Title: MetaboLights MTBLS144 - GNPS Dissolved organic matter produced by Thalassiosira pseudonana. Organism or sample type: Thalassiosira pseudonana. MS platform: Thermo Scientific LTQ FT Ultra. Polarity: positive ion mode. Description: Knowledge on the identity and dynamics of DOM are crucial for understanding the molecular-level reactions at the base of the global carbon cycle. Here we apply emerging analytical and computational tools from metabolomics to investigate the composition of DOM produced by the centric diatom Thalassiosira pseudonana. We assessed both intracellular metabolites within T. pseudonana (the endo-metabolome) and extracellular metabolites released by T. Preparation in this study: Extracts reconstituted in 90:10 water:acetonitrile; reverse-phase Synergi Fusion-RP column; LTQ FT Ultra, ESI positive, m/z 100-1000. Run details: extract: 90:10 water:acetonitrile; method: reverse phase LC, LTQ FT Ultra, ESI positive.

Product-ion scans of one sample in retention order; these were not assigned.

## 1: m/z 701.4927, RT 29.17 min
mz | 311.206 | 457.374 | 474.246 | 475.282 | 501.297 | 541.437 | 564.734 | 574.447 | 591.384 | 641.224 | 655.248 | 657.344 | 658.465 | 665.452 | 666.479 | 667.440 | 683.521 | 684.583
norm. int. | 0.139 | 0.169 | 0.114 | 0.166 | 0.146 | 0.104 | 0.117 | 0.231 | 0.256 | 0.111 | 0.143 | 0.439 | 0.157 | 0.565 | 0.221 | 0.084 | 1.000 | 0.179

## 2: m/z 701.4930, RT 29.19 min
mz | 457.354 | 474.237 | 475.383 | 518.480 | 574.415 | 591.493 | 592.423 | 602.438 | 632.698 | 639.496 | 655.435 | 656.499 | 657.441 | 658.581 | 665.320 | 666.411 | 683.478 | 684.492
norm. int. | 0.200 | 0.070 | 0.138 | 0.083 | 0.205 | 0.286 | 0.096 | 0.076 | 0.119 | 0.116 | 0.149 | 0.096 | 0.484 | 0.226 | 0.508 | 0.208 | 1.000 | 0.185

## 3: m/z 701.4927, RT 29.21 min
mz | 457.355 | 458.361 | 474.324 | 475.323 | 573.383 | 574.420 | 585.475 | 591.316 | 617.469 | 639.407 | 640.461 | 656.357 | 657.387 | 658.355 | 665.473 | 666.449 | 683.403 | 684.405
norm. int. | 0.288 | 0.170 | 0.117 | 0.139 | 0.139 | 0.241 | 0.118 | 0.268 | 0.127 | 0.235 | 0.109 | 0.133 | 0.536 | 0.354 | 0.834 | 0.281 | 1.000 | 0.190

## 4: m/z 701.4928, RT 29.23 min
mz | 431.273 | 457.159 | 501.296 | 541.334 | 573.355 | 574.367 | 591.394 | 592.441 | 632.720 | 639.478 | 656.598 | 657.418 | 658.437 | 659.557 | 665.431 | 666.388 | 683.377 | 684.328
norm. int. | 0.079 | 0.146 | 0.079 | 0.072 | 0.088 | 0.158 | 0.210 | 0.084 | 0.079 | 0.133 | 0.118 | 0.499 | 0.101 | 0.113 | 0.476 | 0.138 | 1.000 | 0.234

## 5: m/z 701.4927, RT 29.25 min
mz | 457.280 | 475.473 | 501.239 | 546.482 | 573.365 | 574.404 | 591.384 | 631.961 | 632.895 | 639.465 | 640.479 | 656.434 | 657.346 | 658.563 | 665.476 | 666.450 | 683.362 | 684.379
norm. int. | 0.224 | 0.119 | 0.090 | 0.085 | 0.102 | 0.181 | 0.301 | 0.087 | 0.082 | 0.180 | 0.100 | 0.120 | 0.438 | 0.289 | 0.636 | 0.239 | 1.000 | 0.275

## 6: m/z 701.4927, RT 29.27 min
mz | 457.282 | 474.356 | 475.384 | 540.514 | 565.026 | 574.265 | 575.509 | 591.327 | 592.458 | 639.064 | 640.579 | 655.434 | 657.477 | 658.448 | 665.408 | 666.401 | 683.413 | 684.338
norm. int. | 0.215 | 0.116 | 0.078 | 0.078 | 0.085 | 0.175 | 0.086 | 0.191 | 0.101 | 0.090 | 0.089 | 0.099 | 0.322 | 0.232 | 0.419 | 0.220 | 1.000 | 0.236

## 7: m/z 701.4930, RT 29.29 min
mz | 348.237 | 457.328 | 474.323 | 475.333 | 518.257 | 574.507 | 584.425 | 591.298 | 639.431 | 640.430 | 655.495 | 656.471 | 657.448 | 658.467 | 665.421 | 666.474 | 683.506 | 684.540
norm. int. | 0.073 | 0.204 | 0.100 | 0.075 | 0.072 | 0.130 | 0.069 | 0.222 | 0.153 | 0.092 | 0.117 | 0.071 | 0.477 | 0.230 | 0.556 | 0.219 | 1.000 | 0.170

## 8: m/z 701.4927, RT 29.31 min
mz | 431.367 | 447.304 | 457.305 | 475.470 | 574.346 | 575.492 | 591.401 | 592.296 | 617.436 | 655.484 | 656.480 | 657.399 | 658.437 | 659.464 | 665.370 | 666.611 | 683.465 | 684.364
norm. int. | 0.070 | 0.073 | 0.249 | 0.087 | 0.215 | 0.094 | 0.341 | 0.128 | 0.094 | 0.100 | 0.092 | 0.482 | 0.207 | 0.077 | 0.626 | 0.172 | 1.000 | 0.163

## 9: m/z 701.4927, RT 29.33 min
mz | 348.400 | 457.233 | 458.157 | 518.244 | 573.400 | 574.277 | 591.398 | 632.584 | 639.367 | 655.261 | 656.385 | 657.467 | 658.537 | 659.598 | 665.464 | 666.353 | 683.389 | 684.470
norm. int. | 0.100 | 0.125 | 0.105 | 0.131 | 0.117 | 0.106 | 0.231 | 0.104 | 0.103 | 0.143 | 0.262 | 0.505 | 0.310 | 0.141 | 0.457 | 0.159 | 1.000 | 0.172

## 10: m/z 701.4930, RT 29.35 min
mz | 419.398 | 457.261 | 475.365 | 564.528 | 573.488 | 574.387 | 591.426 | 592.409 | 632.404 | 639.483 | 655.454 | 657.457 | 658.509 | 659.466 | 665.438 | 666.442 | 683.398 | 684.354
norm. int. | 0.099 | 0.204 | 0.099 | 0.111 | 0.109 | 0.144 | 0.203 | 0.151 | 0.082 | 0.129 | 0.129 | 0.643 | 0.228 | 0.094 | 0.462 | 0.246 | 1.000 | 0.144

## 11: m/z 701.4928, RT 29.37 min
mz | 457.337 | 518.190 | 564.365 | 574.437 | 591.267 | 592.549 | 617.448 | 632.641 | 633.727 | 641.088 | 656.396 | 657.517 | 658.408 | 659.406 | 665.435 | 666.373 | 683.438 | 684.420
norm. int. | 0.184 | 0.124 | 0.101 | 0.230 | 0.194 | 0.164 | 0.092 | 0.130 | 0.094 | 0.088 | 0.147 | 0.631 | 0.320 | 0.097 | 0.560 | 0.288 | 1.000 | 0.177

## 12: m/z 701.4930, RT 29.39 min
mz | 434.164 | 457.460 | 475.275 | 517.990 | 541.375 | 574.406 | 575.201 | 591.414 | 592.515 | 632.851 | 639.653 | 656.362 | 657.386 | 658.439 | 665.420 | 666.463 | 683.419 | 684.564
norm. int. | 0.081 | 0.099 | 0.125 | 0.082 | 0.106 | 0.182 | 0.088 | 0.307 | 0.117 | 0.082 | 0.148 | 0.157 | 0.498 | 0.254 | 0.448 | 0.251 | 1.000 | 0.272

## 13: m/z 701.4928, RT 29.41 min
mz | 457.344 | 458.311 | 532.305 | 574.337 | 591.545 | 592.483 | 600.391 | 602.288 | 631.566 | 640.395 | 655.597 | 656.417 | 657.447 | 658.356 | 665.384 | 666.382 | 683.404 | 684.431
norm. int. | 0.145 | 0.090 | 0.097 | 0.143 | 0.190 | 0.107 | 0.108 | 0.095 | 0.110 | 0.099 | 0.207 | 0.152 | 0.516 | 0.219 | 0.304 | 0.105 | 1.000 | 0.229

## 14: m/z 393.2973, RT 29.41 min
mz | 149.018 | 150.099 | 166.864 | 168.036 | 200.200 | 256.895 | 266.837 | 277.120 | 278.104 | 279.040 | 279.994 | 281.082 | 282.281 | 324.039 | 325.033 | 326.153 | 334.962 | 349.032
norm. int. | 0.571 | 0.346 | 0.183 | 0.071 | 0.032 | 0.165 | 0.043 | 0.025 | 0.023 | 0.083 | 0.140 | 1.000 | 0.124 | 0.130 | 0.156 | 0.080 | 0.073 | 0.028

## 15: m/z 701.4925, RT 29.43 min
mz | 457.336 | 474.436 | 565.034 | 573.384 | 574.466 | 591.455 | 617.264 | 632.902 | 639.434 | 640.642 | 655.321 | 657.479 | 658.491 | 659.333 | 665.406 | 666.477 | 683.487 | 684.425
norm. int. | 0.245 | 0.143 | 0.118 | 0.105 | 0.144 | 0.349 | 0.111 | 0.107 | 0.179 | 0.101 | 0.093 | 0.365 | 0.151 | 0.101 | 0.617 | 0.215 | 1.000 | 0.096

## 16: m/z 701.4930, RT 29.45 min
mz | 457.385 | 474.263 | 475.256 | 518.420 | 573.536 | 574.399 | 575.245 | 591.322 | 632.678 | 639.474 | 655.557 | 657.454 | 658.330 | 659.422 | 665.434 | 666.402 | 683.393 | 684.278
norm. int. | 0.152 | 0.112 | 0.123 | 0.108 | 0.099 | 0.126 | 0.117 | 0.153 | 0.101 | 0.107 | 0.104 | 0.463 | 0.167 | 0.099 | 0.435 | 0.202 | 1.000 | 0.297

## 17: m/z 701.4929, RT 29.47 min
mz | 419.476 | 457.424 | 558.283 | 573.451 | 574.414 | 591.425 | 632.793 | 639.511 | 640.307 | 655.418 | 656.481 | 657.473 | 658.413 | 659.479 | 665.422 | 666.424 | 683.256 | 684.390
norm. int. | 0.080 | 0.165 | 0.076 | 0.082 | 0.193 | 0.216 | 0.086 | 0.141 | 0.096 | 0.114 | 0.104 | 0.400 | 0.127 | 0.100 | 0.649 | 0.148 | 1.000 | 0.150

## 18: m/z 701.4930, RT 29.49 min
mz | 457.386 | 474.238 | 501.409 | 573.442 | 574.429 | 591.247 | 592.497 | 617.360 | 631.580 | 639.431 | 655.490 | 656.471 | 657.434 | 658.383 | 665.406 | 666.376 | 683.428 | 684.354
norm. int. | 0.179 | 0.135 | 0.137 | 0.104 | 0.192 | 0.307 | 0.117 | 0.103 | 0.097 | 0.149 | 0.114 | 0.176 | 0.628 | 0.326 | 0.627 | 0.404 | 1.000 | 0.210

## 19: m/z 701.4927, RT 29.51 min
mz | 457.377 | 475.409 | 518.287 | 574.010 | 591.271 | 600.076 | 602.424 | 632.352 | 639.475 | 656.498 | 657.431 | 658.523 | 659.472 | 665.346 | 666.408 | 681.646 | 683.460 | 684.420
norm. int. | 0.168 | 0.097 | 0.092 | 0.162 | 0.319 | 0.086 | 0.098 | 0.121 | 0.168 | 0.117 | 0.442 | 0.208 | 0.106 | 0.525 | 0.256 | 0.083 | 1.000 | 0.184

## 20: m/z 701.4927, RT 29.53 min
mz | 419.368 | 457.358 | 501.245 | 518.376 | 574.390 | 591.364 | 631.684 | 633.276 | 639.533 | 640.388 | 641.234 | 655.272 | 657.372 | 658.367 | 665.413 | 666.422 | 683.430 | 684.398
norm. int. | 0.110 | 0.127 | 0.108 | 0.105 | 0.161 | 0.196 | 0.092 | 0.097 | 0.173 | 0.118 | 0.113 | 0.121 | 0.451 | 0.211 | 0.667 | 0.210 | 1.000 | 0.172

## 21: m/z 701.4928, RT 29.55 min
mz | 474.290 | 475.198 | 558.390 | 574.402 | 591.299 | 631.817 | 632.787 | 639.415 | 640.588 | 654.805 | 656.576 | 657.413 | 658.500 | 659.409 | 665.465 | 666.321 | 683.411 | 684.445
norm. int. | 0.089 | 0.106 | 0.118 | 0.209 | 0.235 | 0.082 | 0.107 | 0.093 | 0.110 | 0.090 | 0.099 | 0.502 | 0.311 | 0.087 | 0.558 | 0.250 | 1.000 | 0.170

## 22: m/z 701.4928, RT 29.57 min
mz | 457.307 | 458.353 | 475.373 | 574.535 | 575.253 | 591.479 | 592.398 | 631.638 | 639.518 | 640.573 | 655.755 | 657.469 | 658.509 | 665.326 | 666.442 | 673.504 | 683.433 | 684.497
norm. int. | 0.100 | 0.090 | 0.132 | 0.093 | 0.081 | 0.198 | 0.087 | 0.070 | 0.140 | 0.078 | 0.063 | 0.395 | 0.113 | 0.373 | 0.256 | 0.063 | 1.000 | 0.197

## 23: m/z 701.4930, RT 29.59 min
mz | 457.309 | 474.366 | 475.323 | 476.286 | 501.285 | 564.570 | 573.389 | 591.458 | 592.447 | 602.405 | 654.625 | 656.557 | 657.462 | 658.472 | 665.526 | 666.485 | 683.516 | 684.509
norm. int. | 0.198 | 0.111 | 0.170 | 0.113 | 0.091 | 0.086 | 0.093 | 0.268 | 0.091 | 0.114 | 0.112 | 0.110 | 0.358 | 0.251 | 0.573 | 0.180 | 1.000 | 0.096

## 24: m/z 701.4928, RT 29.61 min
mz | 457.370 | 475.224 | 518.487 | 541.319 | 564.707 | 574.390 | 575.454 | 591.343 | 632.585 | 655.096 | 656.327 | 657.427 | 658.447 | 659.560 | 665.390 | 666.345 | 683.441 | 684.456
norm. int. | 0.191 | 0.085 | 0.081 | 0.077 | 0.137 | 0.105 | 0.077 | 0.202 | 0.077 | 0.157 | 0.150 | 0.565 | 0.156 | 0.091 | 0.541 | 0.271 | 1.000 | 0.204

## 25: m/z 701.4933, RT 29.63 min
mz | 419.348 | 457.307 | 475.337 | 493.301 | 532.257 | 573.337 | 591.374 | 631.832 | 632.642 | 633.712 | 639.514 | 656.500 | 657.371 | 658.607 | 665.516 | 666.373 | 683.427 | 684.551
norm. int. | 0.091 | 0.163 | 0.073 | 0.094 | 0.107 | 0.083 | 0.244 | 0.074 | 0.079 | 0.071 | 0.171 | 0.108 | 0.432 | 0.221 | 0.578 | 0.123 | 1.000 | 0.220

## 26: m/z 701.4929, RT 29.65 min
mz | 457.341 | 475.249 | 563.977 | 574.456 | 591.371 | 592.396 | 617.594 | 631.637 | 632.626 | 639.417 | 655.614 | 656.489 | 657.477 | 658.360 | 659.380 | 665.386 | 666.595 | 683.442
norm. int. | 0.146 | 0.115 | 0.120 | 0.208 | 0.144 | 0.082 | 0.095 | 0.077 | 0.121 | 0.127 | 0.112 | 0.070 | 0.347 | 0.159 | 0.070 | 0.376 | 0.120 | 1.000

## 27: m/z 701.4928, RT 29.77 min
mz | 311.108 | 457.244 | 474.351 | 558.412 | 574.513 | 575.436 | 591.367 | 631.688 | 632.850 | 639.499 | 655.524 | 657.469 | 658.468 | 659.700 | 665.452 | 666.475 | 683.455 | 684.533
norm. int. | 0.087 | 0.143 | 0.113 | 0.082 | 0.174 | 0.075 | 0.273 | 0.145 | 0.081 | 0.101 | 0.100 | 0.570 | 0.175 | 0.133 | 0.367 | 0.256 | 1.000 | 0.139

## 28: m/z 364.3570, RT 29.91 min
mz | 121.085 | 135.082 | 149.136 | 163.038 | 168.096 | 182.051 | 196.122 | 210.120 | 224.155 | 226.984 | 247.127 | 265.246 | 266.165 | 282.213 | 283.222 | 294.268 | 308.327 | 322.274
norm. int. | 0.087 | 0.106 | 0.126 | 0.116 | 0.076 | 0.116 | 0.110 | 0.113 | 0.111 | 0.139 | 0.320 | 0.171 | 0.112 | 1.000 | 0.193 | 0.106 | 0.093 | 0.090

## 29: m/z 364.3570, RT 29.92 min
mz | 135.145 | 149.084 | 163.149 | 177.147 | 182.211 | 196.155 | 210.167 | 224.127 | 227.002 | 238.256 | 247.205 | 265.226 | 266.228 | 280.166 | 282.228 | 283.261 | 294.289 | 308.217
norm. int. | 0.181 | 0.151 | 0.143 | 0.097 | 0.115 | 0.123 | 0.113 | 0.114 | 0.156 | 0.097 | 0.396 | 0.206 | 0.165 | 0.121 | 1.000 | 0.130 | 0.151 | 0.164

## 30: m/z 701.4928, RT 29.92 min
mz | 338.276 | 364.426 | 447.418 | 457.345 | 458.309 | 475.285 | 563.774 | 591.530 | 631.757 | 632.685 | 639.346 | 656.508 | 657.386 | 658.422 | 665.405 | 666.406 | 683.394 | 684.370
norm. int. | 0.128 | 0.224 | 0.103 | 0.226 | 0.098 | 0.135 | 0.165 | 0.287 | 0.107 | 0.136 | 0.095 | 0.119 | 0.540 | 0.232 | 0.499 | 0.209 | 1.000 | 0.114

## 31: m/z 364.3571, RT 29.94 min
mz | 135.071 | 149.061 | 163.012 | 177.180 | 182.147 | 191.246 | 196.143 | 210.088 | 224.139 | 226.935 | 247.194 | 252.180 | 265.270 | 266.212 | 280.273 | 282.257 | 283.169 | 308.234
norm. int. | 0.140 | 0.103 | 0.096 | 0.107 | 0.108 | 0.107 | 0.178 | 0.099 | 0.109 | 0.091 | 0.364 | 0.081 | 0.216 | 0.101 | 0.103 | 1.000 | 0.194 | 0.108

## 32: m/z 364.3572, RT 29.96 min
mz | 121.161 | 135.046 | 149.109 | 163.161 | 182.142 | 196.096 | 210.115 | 224.204 | 226.963 | 238.278 | 247.168 | 252.231 | 265.233 | 266.180 | 282.294 | 283.207 | 294.135 | 308.270
norm. int. | 0.084 | 0.229 | 0.129 | 0.145 | 0.112 | 0.109 | 0.151 | 0.150 | 0.302 | 0.135 | 0.362 | 0.111 | 0.207 | 0.180 | 1.000 | 0.232 | 0.146 | 0.133

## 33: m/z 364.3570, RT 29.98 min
mz | 109.069 | 121.094 | 135.093 | 149.128 | 163.069 | 177.201 | 182.192 | 196.176 | 210.182 | 224.132 | 226.964 | 238.121 | 247.253 | 265.257 | 266.256 | 282.246 | 294.262 | 308.184
norm. int. | 0.075 | 0.100 | 0.133 | 0.173 | 0.103 | 0.099 | 0.143 | 0.193 | 0.182 | 0.159 | 0.229 | 0.107 | 0.386 | 0.177 | 0.147 | 1.000 | 0.091 | 0.089

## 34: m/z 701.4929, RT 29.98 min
mz | 338.398 | 364.288 | 457.312 | 563.757 | 564.632 | 574.415 | 591.425 | 631.887 | 632.829 | 639.433 | 657.414 | 658.642 | 659.503 | 665.396 | 666.486 | 683.420 | 684.533 | 701.485
norm. int. | 0.098 | 0.133 | 0.144 | 0.125 | 0.069 | 0.077 | 0.074 | 0.131 | 0.116 | 0.068 | 0.341 | 0.097 | 0.076 | 0.317 | 0.168 | 0.578 | 0.103 | 1.000

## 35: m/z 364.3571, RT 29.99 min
mz | 121.088 | 135.062 | 149.087 | 163.102 | 182.108 | 191.105 | 196.127 | 210.165 | 224.171 | 226.904 | 238.123 | 247.193 | 265.207 | 266.213 | 282.206 | 283.273 | 294.233 | 308.220
norm. int. | 0.085 | 0.141 | 0.175 | 0.122 | 0.127 | 0.084 | 0.153 | 0.134 | 0.115 | 0.301 | 0.085 | 0.419 | 0.228 | 0.105 | 1.000 | 0.230 | 0.096 | 0.114

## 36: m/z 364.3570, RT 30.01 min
mz | 135.118 | 149.067 | 163.165 | 168.148 | 182.187 | 196.062 | 210.102 | 224.219 | 226.896 | 238.206 | 247.254 | 265.219 | 266.227 | 282.287 | 283.354 | 294.253 | 308.203 | 322.340
norm. int. | 0.137 | 0.168 | 0.101 | 0.086 | 0.093 | 0.119 | 0.098 | 0.090 | 0.319 | 0.087 | 0.336 | 0.213 | 0.105 | 1.000 | 0.147 | 0.115 | 0.081 | 0.091

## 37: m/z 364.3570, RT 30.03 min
mz | 121.037 | 135.146 | 149.106 | 163.124 | 182.138 | 196.145 | 210.171 | 224.183 | 226.892 | 247.215 | 265.183 | 266.201 | 280.267 | 282.297 | 283.206 | 294.144 | 308.324 | 322.207
norm. int. | 0.087 | 0.116 | 0.113 | 0.093 | 0.127 | 0.144 | 0.108 | 0.104 | 0.333 | 0.335 | 0.188 | 0.135 | 0.092 | 1.000 | 0.158 | 0.087 | 0.100 | 0.085

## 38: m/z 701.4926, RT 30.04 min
mz | 457.201 | 475.380 | 563.735 | 564.697 | 574.507 | 591.444 | 631.697 | 632.863 | 639.538 | 641.354 | 656.167 | 657.416 | 658.267 | 665.345 | 666.578 | 681.436 | 683.522 | 684.454
norm. int. | 0.134 | 0.090 | 0.144 | 0.256 | 0.098 | 0.267 | 0.272 | 0.154 | 0.146 | 0.091 | 0.103 | 0.470 | 0.118 | 0.488 | 0.250 | 0.121 | 1.000 | 0.270

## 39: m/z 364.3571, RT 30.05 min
mz | 121.073 | 135.101 | 149.122 | 163.138 | 168.082 | 182.101 | 191.126 | 196.117 | 210.145 | 224.238 | 226.933 | 238.187 | 247.228 | 265.182 | 280.275 | 282.277 | 283.197 | 294.174
norm. int. | 0.073 | 0.132 | 0.125 | 0.093 | 0.076 | 0.093 | 0.081 | 0.109 | 0.122 | 0.094 | 0.352 | 0.090 | 0.358 | 0.181 | 0.080 | 1.000 | 0.149 | 0.109

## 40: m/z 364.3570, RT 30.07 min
mz | 121.099 | 135.051 | 149.178 | 163.109 | 182.200 | 196.109 | 210.150 | 224.224 | 226.961 | 247.209 | 265.217 | 266.196 | 280.245 | 282.276 | 283.209 | 294.247 | 308.251 | 322.201
norm. int. | 0.078 | 0.129 | 0.142 | 0.109 | 0.114 | 0.126 | 0.126 | 0.102 | 0.539 | 0.357 | 0.180 | 0.117 | 0.120 | 1.000 | 0.125 | 0.113 | 0.084 | 0.084

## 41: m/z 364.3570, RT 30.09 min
mz | 149.131 | 163.071 | 182.201 | 191.116 | 196.143 | 210.177 | 226.846 | 238.207 | 247.240 | 252.192 | 265.213 | 266.183 | 280.157 | 282.200 | 283.215 | 294.274 | 308.197 | 322.326
norm. int. | 0.191 | 0.122 | 0.122 | 0.073 | 0.123 | 0.147 | 0.325 | 0.106 | 0.396 | 0.094 | 0.212 | 0.099 | 0.098 | 1.000 | 0.137 | 0.101 | 0.095 | 0.070

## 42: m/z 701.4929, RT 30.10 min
mz | 338.419 | 457.105 | 475.347 | 563.762 | 564.786 | 573.458 | 591.423 | 592.334 | 617.474 | 631.536 | 639.405 | 656.560 | 657.391 | 658.518 | 665.439 | 666.609 | 683.425 | 684.495
norm. int. | 0.110 | 0.152 | 0.104 | 0.108 | 0.143 | 0.122 | 0.343 | 0.113 | 0.108 | 0.141 | 0.161 | 0.170 | 0.552 | 0.186 | 0.695 | 0.163 | 1.000 | 0.184

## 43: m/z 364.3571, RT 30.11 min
mz | 121.128 | 135.124 | 149.158 | 163.162 | 182.071 | 196.130 | 210.221 | 224.186 | 226.928 | 238.236 | 247.217 | 252.173 | 265.188 | 266.170 | 282.255 | 283.267 | 294.277 | 308.288
norm. int. | 0.083 | 0.138 | 0.150 | 0.148 | 0.109 | 0.137 | 0.119 | 0.108 | 0.126 | 0.086 | 0.336 | 0.080 | 0.172 | 0.097 | 1.000 | 0.139 | 0.120 | 0.063

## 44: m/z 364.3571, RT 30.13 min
mz | 121.060 | 135.036 | 149.064 | 163.111 | 177.098 | 196.081 | 210.201 | 224.180 | 226.928 | 238.238 | 247.196 | 265.245 | 266.244 | 280.268 | 282.218 | 283.196 | 294.191 | 308.299
norm. int. | 0.102 | 0.134 | 0.142 | 0.124 | 0.098 | 0.181 | 0.140 | 0.133 | 0.315 | 0.095 | 0.427 | 0.182 | 0.123 | 0.096 | 1.000 | 0.138 | 0.153 | 0.107

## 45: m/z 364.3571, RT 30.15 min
mz | 135.126 | 149.181 | 163.104 | 177.173 | 182.091 | 196.157 | 224.183 | 238.193 | 247.239 | 252.187 | 265.289 | 266.237 | 280.303 | 282.222 | 283.248 | 294.233 | 308.252 | 322.140
norm. int. | 0.147 | 0.110 | 0.105 | 0.086 | 0.115 | 0.161 | 0.083 | 0.115 | 0.341 | 0.079 | 0.151 | 0.148 | 0.081 | 1.000 | 0.175 | 0.116 | 0.090 | 0.075

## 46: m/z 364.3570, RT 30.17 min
mz | 135.068 | 149.115 | 163.141 | 177.184 | 182.121 | 196.105 | 210.145 | 226.844 | 238.167 | 247.188 | 252.174 | 265.210 | 266.229 | 280.149 | 282.215 | 283.257 | 294.237 | 308.365
norm. int. | 0.130 | 0.146 | 0.126 | 0.101 | 0.152 | 0.186 | 0.187 | 0.133 | 0.113 | 0.389 | 0.087 | 0.197 | 0.109 | 0.102 | 1.000 | 0.173 | 0.145 | 0.091

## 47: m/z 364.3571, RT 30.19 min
mz | 121.145 | 135.108 | 149.069 | 163.166 | 182.118 | 196.149 | 210.177 | 224.172 | 226.892 | 238.211 | 247.209 | 252.227 | 265.170 | 266.174 | 282.248 | 283.242 | 294.220 | 308.220
norm. int. | 0.069 | 0.153 | 0.131 | 0.136 | 0.073 | 0.131 | 0.140 | 0.116 | 0.459 | 0.088 | 0.384 | 0.077 | 0.196 | 0.138 | 1.000 | 0.153 | 0.102 | 0.109

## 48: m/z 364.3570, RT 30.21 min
mz | 121.084 | 135.097 | 149.080 | 163.097 | 177.075 | 182.149 | 196.131 | 210.191 | 224.121 | 226.848 | 238.286 | 247.219 | 252.270 | 265.216 | 282.204 | 283.219 | 294.259 | 308.291
norm. int. | 0.083 | 0.157 | 0.159 | 0.113 | 0.091 | 0.107 | 0.169 | 0.101 | 0.110 | 0.369 | 0.103 | 0.379 | 0.089 | 0.206 | 1.000 | 0.129 | 0.096 | 0.122

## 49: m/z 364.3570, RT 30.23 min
mz | 109.074 | 121.159 | 149.122 | 177.231 | 182.196 | 191.218 | 196.228 | 210.221 | 226.902 | 238.198 | 247.194 | 265.219 | 266.194 | 280.275 | 282.245 | 283.251 | 294.355 | 308.251
norm. int. | 0.102 | 0.081 | 0.156 | 0.081 | 0.121 | 0.079 | 0.170 | 0.152 | 0.441 | 0.150 | 0.397 | 0.190 | 0.092 | 0.077 | 1.000 | 0.306 | 0.140 | 0.122

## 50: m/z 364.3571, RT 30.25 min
mz | 121.076 | 135.136 | 149.088 | 163.122 | 177.068 | 182.137 | 196.191 | 210.195 | 224.150 | 226.922 | 238.206 | 247.221 | 265.197 | 266.182 | 280.268 | 282.227 | 283.275 | 308.246
norm. int. | 0.108 | 0.147 | 0.085 | 0.096 | 0.110 | 0.138 | 0.144 | 0.135 | 0.085 | 0.129 | 0.077 | 0.276 | 0.212 | 0.120 | 0.093 | 1.000 | 0.183 | 0.079

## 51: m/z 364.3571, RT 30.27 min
mz | 121.048 | 135.109 | 149.076 | 163.069 | 177.128 | 182.189 | 196.138 | 210.201 | 224.234 | 226.894 | 238.255 | 247.172 | 265.211 | 266.133 | 280.202 | 282.220 | 283.167 | 294.155
norm. int. | 0.096 | 0.144 | 0.134 | 0.115 | 0.073 | 0.113 | 0.141 | 0.165 | 0.111 | 0.468 | 0.081 | 0.338 | 0.164 | 0.112 | 0.091 | 1.000 | 0.156 | 0.096

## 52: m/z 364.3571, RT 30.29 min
mz | 121.101 | 135.056 | 149.085 | 163.161 | 182.122 | 191.168 | 196.204 | 210.134 | 224.151 | 226.913 | 227.895 | 247.180 | 265.193 | 266.226 | 280.324 | 282.245 | 283.153 | 294.214
norm. int. | 0.085 | 0.100 | 0.114 | 0.075 | 0.098 | 0.084 | 0.122 | 0.138 | 0.147 | 0.739 | 0.072 | 0.309 | 0.177 | 0.143 | 0.113 | 1.000 | 0.149 | 0.129

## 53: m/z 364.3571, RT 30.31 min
mz | 135.078 | 149.085 | 163.149 | 168.027 | 182.213 | 196.066 | 210.160 | 224.231 | 226.849 | 247.177 | 252.268 | 265.172 | 266.193 | 280.298 | 282.164 | 283.240 | 294.328 | 308.288
norm. int. | 0.135 | 0.144 | 0.100 | 0.092 | 0.085 | 0.126 | 0.134 | 0.076 | 0.141 | 0.272 | 0.077 | 0.154 | 0.091 | 0.100 | 1.000 | 0.166 | 0.098 | 0.082

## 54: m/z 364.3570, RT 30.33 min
mz | 135.098 | 149.054 | 177.152 | 182.069 | 196.091 | 210.199 | 224.130 | 226.827 | 228.012 | 238.181 | 247.206 | 252.145 | 265.199 | 266.299 | 282.200 | 283.338 | 294.255 | 308.223
norm. int. | 0.154 | 0.132 | 0.076 | 0.115 | 0.157 | 0.124 | 0.117 | 0.312 | 0.123 | 0.075 | 0.343 | 0.083 | 0.143 | 0.076 | 1.000 | 0.137 | 0.118 | 0.068

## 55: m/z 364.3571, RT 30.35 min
mz | 135.119 | 149.072 | 163.062 | 168.067 | 182.133 | 196.089 | 210.196 | 224.097 | 226.877 | 227.935 | 247.155 | 252.310 | 265.251 | 266.320 | 280.221 | 282.197 | 283.227 | 308.194
norm. int. | 0.108 | 0.117 | 0.114 | 0.079 | 0.107 | 0.116 | 0.098 | 0.076 | 0.855 | 0.097 | 0.289 | 0.086 | 0.157 | 0.080 | 0.080 | 1.000 | 0.171 | 0.070

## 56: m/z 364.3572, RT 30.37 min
mz | 121.059 | 149.060 | 163.071 | 168.084 | 182.183 | 191.141 | 196.200 | 210.239 | 224.252 | 226.901 | 238.255 | 247.180 | 265.221 | 282.201 | 283.294 | 294.217 | 308.302 | 322.212
norm. int. | 0.087 | 0.148 | 0.144 | 0.065 | 0.106 | 0.075 | 0.123 | 0.128 | 0.086 | 0.289 | 0.083 | 0.384 | 0.164 | 1.000 | 0.109 | 0.168 | 0.100 | 0.087

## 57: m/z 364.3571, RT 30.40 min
mz | 135.163 | 163.208 | 168.192 | 176.998 | 182.093 | 191.145 | 196.055 | 210.189 | 224.123 | 226.812 | 227.883 | 247.210 | 265.275 | 266.262 | 282.247 | 283.179 | 294.188 | 308.284
norm. int. | 0.141 | 0.149 | 0.060 | 0.073 | 0.097 | 0.061 | 0.119 | 0.126 | 0.124 | 0.391 | 0.084 | 0.309 | 0.177 | 0.089 | 1.000 | 0.134 | 0.102 | 0.133

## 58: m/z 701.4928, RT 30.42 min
mz | 444.987 | 457.279 | 501.146 | 558.398 | 563.707 | 564.508 | 574.323 | 591.490 | 631.786 | 632.673 | 639.350 | 656.592 | 657.414 | 658.381 | 665.462 | 666.396 | 683.430 | 684.352
norm. int. | 0.105 | 0.186 | 0.125 | 0.102 | 0.122 | 0.108 | 0.110 | 0.117 | 0.179 | 0.162 | 0.147 | 0.104 | 0.378 | 0.154 | 0.424 | 0.207 | 1.000 | 0.245

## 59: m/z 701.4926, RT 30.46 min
mz | 475.483 | 563.636 | 564.724 | 574.489 | 591.476 | 617.422 | 631.690 | 632.454 | 632.973 | 639.500 | 654.636 | 655.375 | 656.335 | 657.431 | 665.444 | 666.451 | 683.406 | 684.474
norm. int. | 0.141 | 0.130 | 0.227 | 0.195 | 0.301 | 0.154 | 0.165 | 0.251 | 0.105 | 0.173 | 0.105 | 0.152 | 0.112 | 0.586 | 0.373 | 0.256 | 1.000 | 0.154

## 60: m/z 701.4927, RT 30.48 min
mz | 431.338 | 457.274 | 475.235 | 564.653 | 574.410 | 591.353 | 592.435 | 617.364 | 631.776 | 632.660 | 655.309 | 657.423 | 658.416 | 659.465 | 665.418 | 666.498 | 683.468 | 684.368
norm. int. | 0.090 | 0.306 | 0.122 | 0.147 | 0.173 | 0.161 | 0.109 | 0.100 | 0.086 | 0.181 | 0.144 | 0.396 | 0.189 | 0.121 | 0.487 | 0.260 | 1.000 | 0.124

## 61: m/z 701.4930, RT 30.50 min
mz | 365.209 | 457.326 | 475.432 | 565.892 | 591.427 | 614.696 | 617.261 | 618.322 | 631.663 | 632.595 | 655.261 | 656.515 | 657.408 | 658.437 | 665.386 | 666.458 | 683.399 | 684.440
norm. int. | 0.099 | 0.308 | 0.134 | 0.093 | 0.242 | 0.090 | 0.107 | 0.091 | 0.233 | 0.309 | 0.107 | 0.110 | 0.453 | 0.231 | 0.637 | 0.262 | 1.000 | 0.104

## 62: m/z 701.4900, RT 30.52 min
mz | 457.176 | 518.307 | 564.706 | 574.416 | 591.472 | 617.503 | 631.905 | 632.908 | 639.589 | 640.549 | 655.194 | 656.364 | 657.471 | 658.440 | 659.351 | 665.341 | 683.394 | 701.490
norm. int. | 0.057 | 0.039 | 0.039 | 0.081 | 0.096 | 0.061 | 0.063 | 0.085 | 0.061 | 0.042 | 0.059 | 0.051 | 0.299 | 0.090 | 0.040 | 0.197 | 0.362 | 1.000

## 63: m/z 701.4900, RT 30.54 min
mz | 419.354 | 457.370 | 563.801 | 564.657 | 574.331 | 591.346 | 631.689 | 632.665 | 633.574 | 639.498 | 640.487 | 655.488 | 657.501 | 658.444 | 665.341 | 666.426 | 667.281 | 683.464
norm. int. | 0.125 | 0.162 | 0.131 | 0.122 | 0.181 | 0.253 | 0.246 | 0.119 | 0.191 | 0.161 | 0.169 | 0.156 | 0.452 | 0.240 | 0.659 | 0.192 | 0.121 | 1.000

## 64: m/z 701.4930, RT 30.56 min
mz | 457.225 | 474.422 | 563.858 | 564.746 | 574.409 | 617.603 | 631.701 | 632.751 | 639.372 | 640.437 | 655.578 | 656.354 | 657.379 | 658.504 | 665.339 | 666.650 | 683.451 | 684.440
norm. int. | 0.120 | 0.202 | 0.156 | 0.182 | 0.127 | 0.113 | 0.150 | 0.233 | 0.135 | 0.119 | 0.128 | 0.195 | 0.584 | 0.261 | 0.584 | 0.312 | 1.000 | 0.249

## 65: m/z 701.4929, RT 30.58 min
mz | 457.365 | 497.012 | 558.434 | 563.869 | 564.698 | 574.193 | 591.464 | 631.837 | 632.715 | 655.498 | 657.441 | 658.470 | 659.317 | 665.226 | 666.206 | 666.767 | 683.431 | 684.220
norm. int. | 0.222 | 0.201 | 0.134 | 0.152 | 0.267 | 0.222 | 0.248 | 0.153 | 0.226 | 0.171 | 0.663 | 0.205 | 0.201 | 0.537 | 0.250 | 0.169 | 1.000 | 0.258

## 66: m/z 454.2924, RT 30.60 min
mz | 186.138 | 209.236 | 227.193 | 316.765 | 329.104 | 336.189 | 337.025 | 343.161 | 353.047 | 369.298 | 384.756 | 385.337 | 386.066 | 386.950 | 408.460 | 410.083 | 411.269 | 417.237
norm. int. | 0.287 | 0.955 | 0.399 | 0.264 | 0.204 | 0.624 | 0.228 | 0.518 | 0.202 | 0.244 | 0.946 | 0.263 | 0.315 | 0.848 | 0.187 | 0.261 | 1.000 | 0.247

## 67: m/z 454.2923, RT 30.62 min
mz | 209.142 | 226.081 | 227.095 | 261.073 | 316.968 | 318.970 | 329.272 | 336.157 | 343.033 | 384.668 | 385.301 | 386.189 | 386.962 | 395.217 | 408.165 | 411.082 | 413.202 | 417.229
norm. int. | 0.341 | 0.864 | 0.149 | 0.152 | 0.206 | 0.197 | 0.158 | 1.000 | 0.198 | 0.195 | 0.866 | 0.191 | 0.376 | 0.242 | 0.171 | 0.578 | 0.229 | 0.158

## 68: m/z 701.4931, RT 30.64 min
mz | 457.253 | 475.518 | 532.249 | 563.662 | 564.655 | 574.301 | 591.312 | 631.983 | 632.723 | 633.697 | 639.512 | 657.502 | 658.402 | 659.324 | 665.379 | 666.326 | 683.403 | 684.529
norm. int. | 0.255 | 0.153 | 0.145 | 0.347 | 0.236 | 0.151 | 0.331 | 0.159 | 0.167 | 0.200 | 0.130 | 0.646 | 0.131 | 0.148 | 0.441 | 0.148 | 1.000 | 0.150

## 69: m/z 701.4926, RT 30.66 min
mz | 457.532 | 497.360 | 564.858 | 574.480 | 591.408 | 592.441 | 601.206 | 631.872 | 632.966 | 643.241 | 655.487 | 656.475 | 657.465 | 658.359 | 665.385 | 666.490 | 683.431 | 684.421
norm. int. | 0.303 | 0.086 | 0.168 | 0.198 | 0.404 | 0.114 | 0.099 | 0.224 | 0.186 | 0.094 | 0.138 | 0.154 | 0.576 | 0.214 | 0.534 | 0.199 | 1.000 | 0.179

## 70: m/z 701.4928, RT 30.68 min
mz | 475.280 | 518.436 | 564.658 | 574.415 | 575.991 | 591.401 | 617.555 | 631.812 | 632.562 | 641.403 | 654.844 | 657.413 | 658.398 | 665.484 | 666.436 | 681.302 | 683.424 | 684.507
norm. int. | 0.167 | 0.178 | 0.167 | 0.206 | 0.153 | 0.367 | 0.128 | 0.183 | 0.120 | 0.130 | 0.139 | 0.442 | 0.158 | 0.528 | 0.238 | 0.114 | 1.000 | 0.156

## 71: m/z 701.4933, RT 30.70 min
mz | 457.325 | 475.286 | 563.813 | 564.693 | 574.438 | 591.519 | 592.499 | 631.609 | 632.410 | 633.881 | 639.519 | 655.393 | 657.412 | 658.405 | 665.462 | 666.371 | 683.389 | 684.608
norm. int. | 0.222 | 0.112 | 0.162 | 0.106 | 0.162 | 0.123 | 0.101 | 0.109 | 0.098 | 0.098 | 0.155 | 0.114 | 0.333 | 0.118 | 0.346 | 0.164 | 1.000 | 0.106

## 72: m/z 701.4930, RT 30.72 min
mz | 429.079 | 457.336 | 474.437 | 475.295 | 541.500 | 563.958 | 564.712 | 573.400 | 591.366 | 631.845 | 632.920 | 642.426 | 657.426 | 658.045 | 665.438 | 666.385 | 683.440 | 684.564
norm. int. | 0.096 | 0.195 | 0.085 | 0.115 | 0.083 | 0.095 | 0.122 | 0.160 | 0.155 | 0.164 | 0.167 | 0.082 | 0.425 | 0.094 | 0.368 | 0.255 | 1.000 | 0.264

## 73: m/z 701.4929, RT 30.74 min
mz | 457.280 | 475.320 | 563.708 | 574.370 | 591.552 | 592.559 | 631.878 | 632.797 | 639.425 | 655.047 | 656.474 | 657.410 | 658.333 | 659.559 | 665.459 | 666.420 | 683.454 | 684.388
norm. int. | 0.235 | 0.133 | 0.197 | 0.191 | 0.212 | 0.096 | 0.169 | 0.129 | 0.113 | 0.129 | 0.140 | 0.394 | 0.162 | 0.154 | 0.361 | 0.206 | 1.000 | 0.133

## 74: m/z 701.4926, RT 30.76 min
mz | 429.407 | 431.363 | 457.243 | 475.216 | 558.476 | 573.535 | 574.461 | 591.357 | 631.710 | 632.797 | 641.413 | 654.493 | 657.411 | 658.367 | 665.390 | 666.327 | 683.450 | 684.395
norm. int. | 0.117 | 0.117 | 0.164 | 0.114 | 0.120 | 0.131 | 0.309 | 0.303 | 0.178 | 0.149 | 0.140 | 0.116 | 0.540 | 0.261 | 0.599 | 0.168 | 1.000 | 0.118
